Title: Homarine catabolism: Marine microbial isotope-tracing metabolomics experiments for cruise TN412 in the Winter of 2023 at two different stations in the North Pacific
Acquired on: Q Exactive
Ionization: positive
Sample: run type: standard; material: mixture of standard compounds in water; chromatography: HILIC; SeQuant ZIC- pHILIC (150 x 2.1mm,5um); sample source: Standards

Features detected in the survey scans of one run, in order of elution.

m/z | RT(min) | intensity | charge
169.122 | 11.47 | 2.7e4 | -
294.988 | 11.47 | 2.7e4 | -
314.033 | 11.50 | 5.3e4 | -
289.036 | 11.50 | 4.2e4 | -
265.019 | 11.50 | 2.8e4 | -
95.050 | 11.51 | 1.1e5 | -
123.056 | 11.53 | 5.5e4 | -
101.071 | 11.54 | 1.5e5 | -
113.110 | 11.54 | 1.1e5 | -
143.082 | 11.54 | 8.6e4 | -
140.082 | 11.54 | 7.8e4 | -
135.048 | 11.54 | 7.2e4 | -
145.097 | 11.54 | 4.0e4 | -
105.070 | 11.54 | 3.8e4 | -
151.098 | 11.54 | 3.6e4 | -
91.051 | 11.54 | 2.8e4 | -
192.138 | 11.56 | 2.9e4 | -
157.097 | 11.56 | 2.7e4 | -
67.055 | 11.58 | 3.5e4 | -
333.086 | 11.59 | 3.9e4 | -
172.946 | 11.59 | 2.6e4 | -
229.088 | 11.61 | 1.0e5 | -
293.092 | 11.61 | 9.2e4 | -
95.050 | 11.61 | 9.0e4 | -
60.058 | 11.61 | 4.9e4 | -
127.033 | 11.62 | 1.1e5 | -
231.094 | 11.62 | 5.2e4 | -
216.095 | 11.62 | 4.6e4 | -
252.078 | 11.62 | 3.1e4 | -
184.090 | 11.62 | 3.1e4 | -
245.107 | 11.64 | 1.7e5 | 1
73.533 | 11.64 | 4.7e4 | -
101.071 | 11.65 | 2.6e5 | -
110.072 | 11.65 | 2.0e5 | -
97.077 | 11.65 | 1.9e5 | -
137.082 | 11.65 | 1.8e5 | -
140.082 | 11.65 | 1.7e5 | -
143.082 | 11.65 | 1.5e5 | -
135.048 | 11.65 | 1.4e5 | -
123.067 | 11.65 | 1.4e5 | -
126.066 | 11.65 | 1.1e5 | -
179.093 | 11.65 | 1.0e5 | -
136.087 | 11.65 | 1.0e5 | -
102.067 | 11.65 | 9.6e4 | -
125.082 | 11.65 | 9.4e4 | -
149.082 | 11.65 | 9.1e4 | -
99.067 | 11.65 | 8.4e4 | -
156.077 | 11.65 | 8.1e4 | -
164.093 | 11.65 | 6.3e4 | -
114.067 | 11.65 | 6.2e4 | -
112.051 | 11.65 | 5.7e4 | -
198.124 | 11.65 | 4.8e4 | -
173.082 | 11.65 | 4.7e4 | -
111.092 | 11.65 | 4.1e4 | -
141.114 | 11.65 | 3.5e4 | -
202.109 | 11.65 | 3.4e4 | -
84.045 | 11.65 | 3.2e4 | -
115.123 | 11.65 | 2.8e4 | -
115.095 | 11.67 | 5.7e4 | -
351.083 | 11.67 | 3.9e4 | -
188.102 | 11.67 | 3.3e4 | -
124.004 | 11.67 | 2.6e4 | -
140.004 | 11.68 | 2.4e5 | -
265.177 | 11.68 | 3.2e4 | -
101.028 | 11.68 | 2.8e4 | -
164.982 | 11.68 | 2.6e4 | -
386.966 | 11.70 | 3.6e4 | -
246.091 | 11.70 | 3.5e4 | -
117.103 | 11.70 | 2.7e4 | -
309.041 | 11.71 | 2.7e5 | -
91.055 | 11.71 | 1.3e5 | -
95.050 | 11.71 | 9.1e4 | -
345.940 | 11.71 | 4.7e4 | -
470.937 | 11.71 | 3.4e4 | -
257.267 | 11.71 | 3.3e4 | -
160.074 | 11.71 | 3.0e4 | -
109.102 | 11.73 | 3.2e4 | -
111.117 | 11.73 | 2.8e4 | -
75.056 | 11.74 | 1.9e5 | -
437.997 | 11.74 | 3.7e4 | -
279.002 | 11.74 | 2.9e4 | -
151.042 | 11.74 | 2.7e4 | -
226.180 | 11.76 | 3.2e4 | -
60.058 | 11.78 | 5.3e4 | -
102.055 | 11.79 | 1.1e5 | -
110.027 | 11.79 | 4.6e4 | -
370.046 | 11.79 | 4.3e4 | -
264.068 | 11.79 | 3.6e4 | -
125.108 | 11.79 | 3.5e4 | -
223.987 | 11.79 | 3.5e4 | -
313.144 | 11.79 | 3.4e4 | -
183.062 | 11.81 | 7.7e4 | -
501.914 | 11.81 | 4.3e4 | -
123.007 | 11.81 | 3.1e4 | -
118.123 | 11.81 | 2.9e4 | -
138.028 | 11.82 | 2.8e4 | -
329.965 | 11.84 | 3.1e4 | -
191.957 | 11.84 | 3.0e4 | -
217.006 | 11.84 | 2.6e4 | -
260.062 | 11.85 | 6.7e4 | -
141.091 | 11.88 | 2.6e4 | -
353.936 | 11.90 | 4.1e4 | -
114.559 | 11.90 | 3.1e4 | -
496.918 | 11.90 | 2.8e4 | -
220.133 | 11.93 | 4.6e4 | -
498.951 | 11.93 | 3.4e4 | -
192.954 | 11.93 | 2.9e4 | -
112.062 | 11.95 | 1.5e5 | -
72.081 | 11.95 | 1.5e5 | -
212.074 | 11.95 | 1.3e5 | -
97.040 | 11.95 | 6.1e4 | -
69.045 | 11.95 | 2.7e4 | -
164.136 | 11.95 | 2.7e4 | -
185.026 | 11.95 | 2.7e4 | -
95.050 | 11.96 | 1.0e5 | -
212.139 | 11.96 | 4.5e4 | -
96.056 | 11.96 | 3.7e4 | -
150.027 | 11.96 | 3.4e4 | -
212.938 | 11.96 | 3.0e4 | -
64.017 | 11.96 | 2.8e4 | -
254.999 | 11.96 | 2.6e4 | -
295.060 | 11.98 | 6.2e4 | -
304.248 | 11.98 | 3.2e4 | -
125.108 | 11.98 | 2.8e4 | -
131.118 | 11.98 | 2.7e4 | -
140.004 | 11.99 | 2.7e5 | -
100.076 | 11.99 | 1.8e5 | -
154.948 | 11.99 | 3.7e4 | -
236.074 | 11.99 | 2.9e4 | -
98.978 | 12.01 | 3.5e4 | -
60.058 | 12.02 | 5.0e4 | -
253.965 | 12.02 | 4.0e4 | -
73.066 | 12.02 | 3.0e4 | -
130.086 | 12.02 | 2.8e4 | -
542.941 | 12.02 | 2.8e4 | -
109.076 | 12.04 | 2.6e4 | -
179.997 | 12.05 | 3.5e4 | -
172.946 | 12.05 | 3.3e4 | -
196.961 | 12.05 | 3.1e4 | -
112.051 | 12.07 | 4.3e4 | -
334.090 | 12.07 | 3.5e4 | -
197.995 | 12.07 | 3.3e4 | -
112.421 | 12.07 | 2.7e4 | -
95.050 | 12.08 | 1.2e5 | -
216.095 | 12.08 | 5.3e4 | -
213.973 | 12.08 | 2.8e4 | -
94.546 | 12.10 | 1.1e5 | -
116.002 | 12.10 | 1.1e5 | -
368.098 | 12.10 | 7.2e4 | -
242.020 | 12.10 | 3.8e4 | -
340.083 | 12.10 | 2.8e4 | -
138.066 | 12.10 | 2.8e4 | -
94.547 | 12.13 | 9.9e4 | -
77.039 | 12.13 | 4.9e4 | -
245.096 | 12.13 | 3.8e4 | -
170.027 | 12.13 | 3.2e4 | -
141.005 | 12.14 | 8.4e4 | -
364.060 | 12.16 | 3.3e4 | -
564.038 | 12.18 | 3.8e4 | -
218.003 | 12.18 | 3.6e4 | -
176.026 | 12.18 | 3.5e4 | -
183.161 | 12.18 | 3.4e4 | -
136.022 | 12.19 | 8.5e4 | -
385.532 | 12.19 | 7.4e4 | 2
542.069 | 12.19 | 6.2e4 | -
398.041 | 12.19 | 3.8e4 | -
173.059 | 12.19 | 2.6e4 | -
340.036 | 12.21 | 1.5e5 | -
686.086 | 12.21 | 9.1e4 | 1
300.035 | 12.21 | 4.4e4 | -
274.986 | 12.21 | 3.9e4 | -
158.154 | 12.21 | 3.7e4 | -
72.045 | 12.22 | 1.2e5 | -
363.537 | 12.22 | 5.2e4 | -
171.062 | 12.22 | 4.9e4 | -
221.025 | 12.22 | 4.0e4 | -
136.062 | 12.24 | 9.1e4 | -
138.022 | 12.24 | 6.3e4 | -
260.055 | 12.24 | 6.0e4 | -
211.057 | 12.24 | 5.4e4 | -
333.565 | 12.24 | 4.8e4 | -
234.077 | 12.24 | 4.3e4 | -
343.547 | 12.24 | 4.0e4 | -
199.181 | 12.24 | 3.1e4 | -
189.123 | 12.24 | 3.0e4 | -
252.068 | 12.24 | 2.8e4 | -
165.051 | 12.25 | 6.7e4 | -
315.159 | 12.25 | 3.7e4 | -
265.177 | 12.25 | 3.5e4 | -
213.094 | 12.25 | 3.4e4 | -
112.051 | 12.27 | 4.8e4 | -
219.029 | 12.28 | 2.1e5 | 1
128.071 | 12.28 | 6.3e4 | -
270.148 | 12.28 | 4.6e4 | -
235.006 | 12.28 | 4.4e4 | -
457.114 | 12.28 | 4.0e4 | -
319.115 | 12.28 | 2.6e4 | -
110.072 | 12.30 | 2.4e5 | -
354.051 | 12.30 | 2.3e5 | -
80.050 | 12.30 | 1.6e5 | -
156.077 | 12.30 | 1.1e5 | -
412.105 | 12.30 | 5.6e4 | -
68.050 | 12.31 | 1.2e5 | -
411.066 | 12.31 | 1.0e5 | -
290.110 | 12.31 | 9.4e4 | -
178.015 | 12.31 | 4.1e4 | -
160.023 | 12.31 | 4.0e4 | -
208.093 | 12.31 | 3.9e4 | -
210.087 | 12.33 | 1.4e5 | -
259.009 | 12.33 | 7.3e4 | -
82.066 | 12.33 | 5.1e4 | -
101.028 | 12.33 | 3.7e4 | -
60.045 | 12.34 | 1.2e5 | -
113.110 | 12.34 | 1.1e5 | -
198.088 | 12.34 | 4.7e4 | -
79.042 | 12.34 | 3.7e4 | -
167.067 | 12.36 | 7.0e4 | -
228.111 | 12.36 | 6.8e4 | -
223.104 | 12.36 | 5.6e4 | -
110.097 | 12.36 | 3.3e4 | -
236.074 | 12.36 | 3.2e4 | -
213.973 | 12.36 | 3.2e4 | -
124.004 | 12.36 | 3.1e4 | -
94.546 | 12.37 | 1.3e5 | -
114.061 | 12.37 | 2.9e4 | -
304.248 | 12.37 | 2.8e4 | -
197.995 | 12.39 | 3.4e4 | -
221.025 | 12.39 | 2.8e4 | -
162.985 | 12.40 | 4.0e4 | -
101.028 | 12.40 | 2.9e4 | -
140.107 | 12.42 | 2.8e4 | -
383.218 | 12.42 | 2.6e4 | -
102.055 | 12.43 | 1.6e5 | -
212.053 | 12.43 | 1.2e5 | -
171.077 | 12.43 | 9.5e4 | -
154.948 | 12.43 | 3.9e4 | -
236.113 | 12.43 | 3.2e4 | -
235.129 | 12.45 | 1.1e5 | -
144.066 | 12.45 | 7.8e4 | -
98.978 | 12.45 | 3.8e4 | -
400.244 | 12.45 | 3.5e4 | -
217.007 | 12.45 | 3.2e4 | -
253.067 | 12.47 | 9.3e4 | -
112.051 | 12.47 | 3.6e4 | -
183.034 | 12.47 | 3.0e4 | -
95.050 | 12.48 | 9.5e4 | -
353.936 | 12.50 | 2.9e4 | -
324.077 | 12.50 | 2.9e4 | -
232.990 | 12.51 | 4.7e4 | -
136.006 | 12.51 | 3.5e4 | -
269.044 | 12.51 | 3.1e4 | -
131.047 | 12.51 | 2.8e4 | -
298.019 | 12.53 | 5.1e4 | -
219.011 | 12.53 | 4.0e4 | -
272.970 | 12.53 | 3.1e4 | -
238.995 | 12.53 | 3.0e4 | -
102.128 | 12.53 | 2.8e4 | -
342.009 | 12.53 | 2.8e4 | -
217.013 | 12.54 | 1.6e5 | -
258.040 | 12.54 | 4.1e4 | -
105.070 | 12.54 | 3.9e4 | -
114.128 | 12.54 | 3.2e4 | -
260.037 | 12.54 | 2.7e4 | -
94.546 | 12.56 | 1.2e5 | -
109.076 | 12.56 | 6.5e4 | -
156.013 | 12.56 | 2.7e4 | -
113.110 | 12.57 | 9.0e4 | -
101.028 | 12.57 | 4.0e4 | -
244.060 | 12.59 | 8.9e4 | -
277.002 | 12.59 | 3.8e4 | -
109.102 | 12.59 | 3.1e4 | -
139.050 | 12.59 | 2.6e4 | -
89.072 | 12.60 | 2.7e5 | -
100.040 | 12.60 | 2.6e5 | -
87.092 | 12.60 | 2.6e5 | -
95.061 | 12.60 | 2.5e5 | -
99.056 | 12.60 | 2.4e5 | -
128.082 | 12.60 | 2.4e5 | -
125.071 | 12.60 | 2.2e5 | -
149.082 | 12.60 | 2.1e5 | -
138.066 | 12.60 | 2.0e5 | -
125.082 | 12.60 | 1.9e5 | -
166.098 | 12.60 | 1.9e5 | -
142.061 | 12.60 | 1.9e5 | -
141.114 | 12.60 | 1.9e5 | -
150.078 | 12.60 | 1.8e5 | -
111.056 | 12.60 | 1.6e5 | -
176.093 | 12.60 | 1.4e5 | -
127.087 | 12.60 | 1.3e5 | -
195.088 | 12.60 | 1.3e5 | -
129.066 | 12.60 | 1.3e5 | -
87.056 | 12.60 | 1.3e5 | -
103.087 | 12.60 | 1.3e5 | -
76.076 | 12.60 | 7.6e4 | -
195.124 | 12.60 | 7.5e4 | -
233.113 | 12.60 | 7.4e4 | -
236.114 | 12.60 | 7.1e4 | -
114.055 | 12.60 | 6.8e4 | -
72.045 | 12.60 | 6.7e4 | -
157.097 | 12.60 | 6.4e4 | -
135.067 | 12.60 | 6.4e4 | -
96.056 | 12.60 | 6.1e4 | -
60.058 | 12.60 | 5.7e4 | -
128.071 | 12.60 | 4.1e4 | -
129.077 | 12.60 | 3.9e4 | -
156.991 | 12.60 | 3.2e4 | -
120.056 | 12.60 | 3.0e4 | -
248.170 | 12.60 | 2.9e4 | -
203.034 | 12.62 | 1.2e5 | -
95.050 | 12.62 | 1.1e5 | -
168.044 | 12.62 | 5.9e4 | -
221.044 | 12.62 | 2.8e4 | -
115.123 | 12.63 | 3.8e4 | -
302.051 | 12.63 | 3.5e4 | -
261.025 | 12.63 | 3.4e4 | -
324.077 | 12.63 | 3.0e4 | -
83.039 | 12.63 | 2.8e4 | -
142.033 | 12.67 | 6.2e4 | -
334.090 | 12.67 | 2.6e4 | -
254.999 | 12.68 | 2.8e4 | -
95.050 | 12.70 | 1.2e5 | -
183.161 | 12.70 | 3.7e4 | -
313.176 | 12.70 | 3.0e4 | -
218.003 | 12.70 | 2.7e4 | -
60.058 | 12.73 | 4.6e4 | -
496.918 | 12.73 | 3.8e4 | -
242.020 | 12.73 | 3.5e4 | -
101.026 | 12.74 | 1.7e5 | -
227.070 | 12.76 | 3.7e4 | -
167.107 | 12.79 | 2.6e4 | -
225.072 | 12.80 | 2.2e5 | 1
332.562 | 12.80 | 1.4e5 | 2
241.050 | 12.80 | 4.7e4 | -
60.058 | 12.80 | 4.6e4 | -
306.079 | 12.80 | 4.1e4 | -
247.054 | 12.80 | 4.0e4 | -
185.026 | 12.80 | 2.6e4 | -
341.053 | 12.80 | 2.6e4 | -
116.071 | 12.82 | 2.0e5 | -
664.117 | 12.82 | 1.8e5 | 1
95.050 | 12.82 | 1.2e5 | -
91.055 | 12.82 | 1.1e5 | -
343.547 | 12.82 | 3.3e4 | -
336.326 | 12.82 | 3.2e4 | -
415.982 | 12.82 | 2.7e4 | -
172.946 | 12.84 | 3.1e4 | -
214.972 | 12.84 | 2.8e4 | -
164.136 | 12.85 | 2.6e4 | -
179.997 | 12.87 | 4.1e4 | -
84.045 | 12.90 | 2.3e5 | -
76.040 | 12.90 | 1.9e5 | -
101.028 | 12.90 | 3.4e4 | -
257.267 | 12.90 | 3.4e4 | -
134.999 | 12.90 | 3.3e4 | -
170.027 | 12.90 | 2.8e4 | -
352.980 | 12.93 | 3.0e4 | -
169.122 | 12.93 | 2.7e4 | -
138.028 | 12.94 | 3.6e4 | -
248.026 | 12.94 | 3.4e4 | -
343.296 | 12.94 | 2.6e4 | -
60.058 | 12.96 | 3.7e4 | -
64.017 | 12.96 | 2.9e4 | -
320.058 | 12.97 | 3.4e4 | -
308.991 | 12.97 | 3.3e4 | -
320.110 | 12.97 | 3.3e4 | -
150.027 | 12.97 | 2.8e4 | -
89.060 | 12.97 | 2.7e4 | -
125.108 | 12.97 | 2.6e4 | -
239.051 | 12.99 | 1.8e5 | 1
140.034 | 12.99 | 1.1e5 | -
221.113 | 12.99 | 7.4e4 | -
112.040 | 13.00 | 2.4e5 | -
198.038 | 13.00 | 9.7e4 | -
383.104 | 13.00 | 3.9e4 | -
112.062 | 13.00 | 3.8e4 | -
255.029 | 13.00 | 3.7e4 | -
112.051 | 13.02 | 4.0e4 | -
113.110 | 13.04 | 8.8e4 | -
304.248 | 13.04 | 3.4e4 | -
422.097 | 13.04 | 2.9e4 | -
370.991 | 13.04 | 2.6e4 | -
193.134 | 13.04 | 2.6e4 | -
560.080 | 13.05 | 1.5e5 | 1
406.120 | 13.05 | 1.4e5 | 1
94.546 | 13.05 | 1.3e5 | -
365.106 | 13.05 | 7.3e4 | -
325.113 | 13.05 | 3.9e4 | -
501.914 | 13.07 | 4.0e4 | -
123.007 | 13.07 | 3.5e4 | -
365.094 | 13.07 | 2.9e4 | -
164.136 | 13.07 | 2.7e4 | -
415.982 | 13.07 | 2.6e4 | -
171.138 | 13.08 | 2.6e4 | -
194.030 | 13.10 | 2.7e4 | -
216.095 | 13.11 | 5.1e4 | -
130.086 | 13.13 | 2.6e4 | -
212.041 | 13.14 | 2.7e4 | -
236.017 | 13.16 | 8.0e4 | -
235.057 | 13.16 | 5.7e4 | -
277.044 | 13.16 | 4.2e4 | -
